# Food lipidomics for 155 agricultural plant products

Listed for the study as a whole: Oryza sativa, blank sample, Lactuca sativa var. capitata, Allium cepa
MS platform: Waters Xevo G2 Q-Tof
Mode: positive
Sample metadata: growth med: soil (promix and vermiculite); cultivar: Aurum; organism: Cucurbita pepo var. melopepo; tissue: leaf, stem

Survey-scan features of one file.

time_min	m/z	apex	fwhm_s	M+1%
8.66	391.283	1.5e3	49	-
8.66	687.614	7.4e2	4	-
8.66	167.038	3.8e2	17	-
8.66	828.751	3.8e2	5	-
8.66	682.633	3.2e2	6	-
8.66	795.507	3.0e2	5	-
8.68	689.486	7.5e2	11	-
8.68	709.596	4.5e2	7	-
8.68	711.483	4.1e2	8	-
8.68	793.506	3.5e2	5	-
8.68	828.787	3.2e2	9	-
8.69	203.179	1.0e3	3	-
8.69	191.183	5.1e2	6	-
8.69	952.890	4.5e2	7	-
8.71	927.807	1.4e3	10	-
8.71	746.659	7.6e2	6	-
8.71	893.529	5.5e2	13	-
8.71	895.848	4.7e2	8	-
8.71	191.178	3.4e2	7	-
8.71	779.483	3.3e2	8	-
8.71	392.289	3.2e2	7	-
8.71	725.557	3.2e2	6	-
8.72	872.561	8.4e2	17	-
8.72	149.026	7.6e2	8	-
8.72	383.368	5.2e2	6	-
8.72	745.649	5.2e2	7	-
8.72	732.659	4.4e2	8	-
8.72	693.437	4.0e2	6	-
8.74	871.573	1.6e3	24	-
8.74	928.833	5.6e2	13	-
8.74	693.638	5.5e2	6	-
8.74	713.486	4.4e2	4	-
8.74	748.675	3.4e2	14	-
8.74	734.730	3.1e2	7	-
8.75	396.374	1.0e3	8	-
8.75	1060.936	5.8e2	14	-
8.75	731.650	4.5e2	9	-
8.75	888.801	3.7e2	14	67
8.75	575.489	3.1e2	32	-
8.76	1005.834	1.2e3	5	-
